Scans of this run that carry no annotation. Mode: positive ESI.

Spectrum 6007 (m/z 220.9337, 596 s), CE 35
MZ intensity
90.9761 1.000
184.0143 0.324
186.0625 0.324
188.9639 0.312
190.1686 0.287

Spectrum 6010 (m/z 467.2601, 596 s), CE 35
MZ intensity
70.0646 1.000
113.0901 0.547
115.1572 0.581
171.1289 0.552
185.0354 0.641
242.1493 0.953
246.8900 0.629
339.2014 0.727
359.1208 0.592

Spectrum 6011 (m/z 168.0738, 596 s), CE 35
MZ intensity
50.0720 0.248
56.9645 0.370
57.9385 0.331
67.0020 0.263
68.0488 0.260
84.9593 0.816
168.0737 1.000

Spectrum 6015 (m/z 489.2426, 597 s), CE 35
MZ intensity
114.9257 0.130
243.8209 0.132
459.2964 0.141
489.2426 1.000

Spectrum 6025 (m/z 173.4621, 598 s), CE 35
MZ intensity
56.0491 1.000
111.0074 0.806
147.1282 0.870
147.8349 0.863
161.8751 0.839

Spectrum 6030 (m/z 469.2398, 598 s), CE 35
MZ intensity
70.0648 1.000
80.0769 0.270
95.9172 0.260
127.0862 0.474
141.1015 0.502
155.0805 0.336
169.0966 0.344
226.1173 0.539
244.1286 0.563
301.1493 0.513
389.4323 0.330
429.9260 0.311
469.2416 0.580

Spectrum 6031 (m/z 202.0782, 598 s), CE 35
MZ intensity
93.0964 0.032
102.0911 0.036
105.8650 0.036
174.0795 0.028
175.8863 0.027
202.0769 1.000

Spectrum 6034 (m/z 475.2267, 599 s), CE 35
MZ intensity
93.9623 0.047
96.0414 0.044
96.9255 0.054
102.9870 0.052
378.1736 0.061
445.4320 0.057
475.2265 1.000

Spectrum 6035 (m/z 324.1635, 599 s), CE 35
MZ intensity
61.9911 0.108
69.9311 0.124
90.9765 0.203
161.1896 0.110
238.7453 0.107
324.1631 1.000

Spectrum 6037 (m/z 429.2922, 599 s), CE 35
MZ intensity
83.9384 0.122
104.9074 0.132
350.9251 0.143
364.3965 0.137
374.0252 0.151
418.7381 0.152
429.2922 1.000

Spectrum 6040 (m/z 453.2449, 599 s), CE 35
MZ intensity
70.0648 0.176
113.1342 0.070
114.0545 0.087
170.1997 0.068
171.0759 0.147
186.1228 0.171
243.1445 0.075
247.7186 0.073
268.1280 0.149
272.3357 0.065
312.2807 0.075
339.1655 0.122
356.1920 0.169
357.8461 0.079
394.7874 0.066
432.0780 0.071
453.2451 1.000

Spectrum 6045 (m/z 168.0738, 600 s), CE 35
MZ intensity
82.0153 0.374
84.9593 0.663
156.8625 0.433
168.0736 1.000

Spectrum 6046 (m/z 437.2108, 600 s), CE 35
MZ intensity
99.0456 0.065
106.9455 0.074
121.1381 0.069
178.1133 0.073
193.8911 0.068
288.2781 0.078
375.9553 0.065
379.9084 0.066
437.2105 1.000

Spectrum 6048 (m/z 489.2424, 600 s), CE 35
MZ intensity
89.0591 0.514
89.9258 0.553
90.9764 0.526
146.8370 0.519
165.0900 0.559
179.2317 0.608
275.8939 0.524
309.7346 0.564
489.2435 1.000

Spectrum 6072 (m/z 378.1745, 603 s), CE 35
MZ intensity
67.8953 0.227
88.0323 0.223
97.9319 0.234
111.8414 0.231
145.8790 0.265
319.0360 0.233
378.1743 1.000

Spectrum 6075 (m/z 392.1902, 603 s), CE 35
MZ intensity
71.9172 0.055
136.8196 0.052
140.8291 0.048
193.0676 0.061
198.8730 0.065
221.9712 0.073
264.1310 0.076
305.1189 0.057
355.9706 0.058
392.1901 1.000

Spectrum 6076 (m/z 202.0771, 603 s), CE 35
MZ intensity
58.0648 0.034
60.8957 0.033
70.8777 0.033
81.0156 0.034
202.0770 1.000

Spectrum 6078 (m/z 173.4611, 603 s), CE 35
MZ intensity
56.0226 1.000
111.0985 0.845
130.0028 0.993
154.1251 0.880

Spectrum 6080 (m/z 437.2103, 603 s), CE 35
MZ intensity
82.8743 0.142
94.0395 0.134
94.9225 0.123
130.1694 0.159
137.0731 0.146
313.6780 0.149
367.9737 0.166
393.1857 0.352
437.2097 1.000

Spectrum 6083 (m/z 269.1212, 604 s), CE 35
MZ intensity
110.0709 0.166
148.9577 0.169
212.9841 0.160
269.1211 1.000

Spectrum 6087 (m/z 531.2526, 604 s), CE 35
MZ intensity
132.8343 0.062
144.1346 0.069
157.0663 0.054
181.1740 0.056
192.9900 0.054
374.8780 0.059
432.1828 0.088
531.2523 1.000

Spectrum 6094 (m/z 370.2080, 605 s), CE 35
MZ intensity
70.0647 0.791
71.0852 0.459
72.0804 0.305
89.0592 0.422
103.0907 0.304
114.9610 0.321
121.0643 0.880
145.0965 0.506
165.0904 0.449
183.8567 0.313
227.1267 1.000
242.1484 0.812
321.2544 0.354
326.9729 0.288

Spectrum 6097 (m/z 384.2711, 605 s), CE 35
MZ intensity
70.0648 0.231
72.0803 0.115
87.0256 0.102
111.0929 0.100
117.0905 0.181
265.2762 0.095
384.2714 1.000

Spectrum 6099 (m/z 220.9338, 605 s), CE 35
MZ intensity
68.0347 0.168
90.9762 1.000
99.1383 0.149
164.0707 0.177

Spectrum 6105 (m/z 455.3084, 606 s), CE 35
MZ intensity
70.0647 1.000
123.0024 0.453
139.1132 0.522
153.0901 0.470
181.2267 0.542
232.2717 0.463
283.1767 0.514

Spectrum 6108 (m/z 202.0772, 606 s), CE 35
MZ intensity
147.1033 0.031
149.8869 0.031
160.8957 0.029
178.7831 0.034
202.0768 1.000

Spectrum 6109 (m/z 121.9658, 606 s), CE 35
MZ intensity
58.9484 0.724
93.0569 1.000
94.0647 0.991
120.0061 0.645

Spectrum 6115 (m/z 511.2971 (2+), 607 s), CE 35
MZ intensity
102.6558 0.051
103.1064 0.054
122.3848 0.056
122.4287 0.058
123.6901 0.060
129.1578 0.069
133.0846 0.065
138.8602 0.064
149.2792 0.061
151.1330 0.066
173.4609 0.230
183.7384 0.079
232.5166 0.074
240.0998 0.077
265.1166 0.080
269.1600 0.133
322.8358 0.097
326.1808 0.105
363.1320 0.086
411.9164 0.089
462.8312 0.083
494.2701 0.129
511.2972 1.000
599.4941 0.099
796.0414 0.089
957.8664 0.091

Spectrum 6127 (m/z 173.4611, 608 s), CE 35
MZ intensity
70.0648 1.000
74.0766 0.603
93.1024 0.720
116.0703 0.635

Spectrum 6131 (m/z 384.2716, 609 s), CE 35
MZ intensity
70.0647 0.386
77.9851 0.108
80.1109 0.118
103.0065 0.111
112.0865 0.156
117.0899 0.153
141.0535 0.128
168.8324 0.115
169.1330 0.177
175.9394 0.148
196.2240 0.114
211.1544 0.197
236.9180 0.121
240.1375 0.111
307.8023 0.127
346.6947 0.118
365.8188 0.117
367.2437 0.191
384.2712 1.000

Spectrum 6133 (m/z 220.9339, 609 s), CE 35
MZ intensity
54.4828 0.179
64.5571 0.194
65.3139 0.226
67.3583 0.208
68.5495 0.187
72.6840 0.192
90.9763 0.972
94.7941 0.209
98.3092 0.205
122.9008 0.179
144.3561 0.235
165.3033 0.193
173.4547 0.439
173.4636 1.000
200.3716 0.199
205.6716 0.243

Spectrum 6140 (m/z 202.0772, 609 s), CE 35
MZ intensity
86.0595 0.082
109.0908 0.025
131.0810 0.081
202.0768 1.000

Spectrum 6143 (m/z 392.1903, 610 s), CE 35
MZ intensity
77.8822 0.044
207.1100 0.075
240.7912 0.039
283.7049 0.036
392.1898 1.000

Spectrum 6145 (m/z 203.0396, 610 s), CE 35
MZ intensity
54.9341 0.177
62.9814 0.223
203.0396 1.000

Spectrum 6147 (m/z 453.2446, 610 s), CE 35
MZ intensity
70.0647 0.877
131.0811 0.290
155.0810 0.286
174.9473 0.243
180.8934 0.243
228.1328 0.282
234.7431 0.238
243.9377 0.231
453.2448 1.000

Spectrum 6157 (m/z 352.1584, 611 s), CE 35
MZ intensity
170.1226 0.050
265.1260 0.245
322.1472 0.106
340.8860 0.066
352.1585 1.000

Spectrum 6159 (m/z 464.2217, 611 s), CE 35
MZ intensity
78.9629 0.057
89.0593 0.057
110.9735 0.052
124.1551 0.062
164.9697 0.063
170.8683 0.054
291.1423 0.077
336.1620 0.076
348.1643 0.072
364.0849 0.051
405.8361 0.055
408.1133 0.061
420.2944 0.057
464.2218 1.000

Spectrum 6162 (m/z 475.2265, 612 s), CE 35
MZ intensity
89.0895 0.044
107.8566 0.042
107.9920 0.054
199.8639 0.046
203.0393 0.051
250.1149 0.072
307.1390 0.074
457.2178 0.054
475.2262 1.000

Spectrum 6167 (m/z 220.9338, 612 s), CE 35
MZ intensity
90.9762 1.000
104.7588 0.300
173.4637 0.784
205.3736 0.282
212.7284 0.294

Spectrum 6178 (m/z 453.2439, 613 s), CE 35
MZ intensity
70.0649 1.000
80.8898 0.719
87.9431 0.780
154.1968 0.802
155.0810 0.723
249.0312 0.812
313.7890 0.740
384.8701 0.785

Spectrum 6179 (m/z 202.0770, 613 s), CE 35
MZ intensity
83.9578 0.030
86.0595 0.066
93.0899 0.040
102.0911 0.040
126.0437 0.054
131.0809 0.043
191.8410 0.033
202.0770 1.000

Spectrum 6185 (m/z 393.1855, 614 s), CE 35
MZ intensity
65.0016 0.103
88.9616 0.108
142.1065 0.106
217.1933 0.107
243.2071 0.099
246.1472 0.103
252.7926 0.104
292.8171 0.135
299.2056 0.098
374.8415 0.135
393.1849 1.000

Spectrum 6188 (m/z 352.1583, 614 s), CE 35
MZ intensity
97.0016 0.176
134.0503 0.171
337.1656 0.191
352.1588 1.000

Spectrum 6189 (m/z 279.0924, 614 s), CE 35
MZ intensity
111.1451 0.473
250.0827 0.540
251.1106 1.000
263.1088 0.605

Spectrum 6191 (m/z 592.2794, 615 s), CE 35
MZ intensity
89.0593 0.117
119.9504 0.068
133.0856 0.124
322.1480 0.079
490.2355 0.096
592.2803 1.000

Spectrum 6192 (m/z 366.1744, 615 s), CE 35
MZ intensity
61.3905 0.088
74.6563 0.101
78.6976 0.097
103.1990 0.109
110.6392 0.101
147.3362 0.107
147.3451 0.141
147.3556 0.156
147.3642 0.188
147.3921 0.136
171.4465 0.085
173.4604 0.283
178.3116 0.120
187.5303 0.098
244.5284 0.111
251.1115 0.107
256.5906 0.100
336.1884 0.123
366.1746 1.000

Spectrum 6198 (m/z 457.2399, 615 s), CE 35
MZ intensity
70.0650 0.615
217.0249 0.536
264.8544 0.485
321.7816 0.471
436.0676 0.487
457.2412 1.000

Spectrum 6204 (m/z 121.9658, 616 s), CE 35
MZ intensity
68.0795 0.923
69.0124 1.000

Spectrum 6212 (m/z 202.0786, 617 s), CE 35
MZ intensity
58.0189 0.027
58.0249 0.034
59.9999 0.031
62.0449 0.029
67.0064 0.030
202.0769 1.000

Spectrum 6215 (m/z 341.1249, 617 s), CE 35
MZ intensity
74.0508 0.369
77.0780 0.459
81.1097 0.420
84.0827 0.387
244.7290 0.399
277.1266 1.000
300.3596 0.428
341.1236 0.720

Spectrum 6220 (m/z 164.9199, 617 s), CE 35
MZ intensity
52.3007 0.775
55.9932 0.703
63.8222 0.956
68.1962 0.833
74.1542 0.768
79.4060 1.000
80.9766 0.745
94.7283 0.854
104.8044 0.705
160.3299 0.838
161.3181 0.851

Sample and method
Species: Homo sapiens
Instrument: Obitrap ID-X Tribrid
Sample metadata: time: 790 days post-mortem; decomposition stage: Skeletonised; clinical group: deceased body donor; method: HILIC, positive ESI, metabolomics; material: tibial bone
Project: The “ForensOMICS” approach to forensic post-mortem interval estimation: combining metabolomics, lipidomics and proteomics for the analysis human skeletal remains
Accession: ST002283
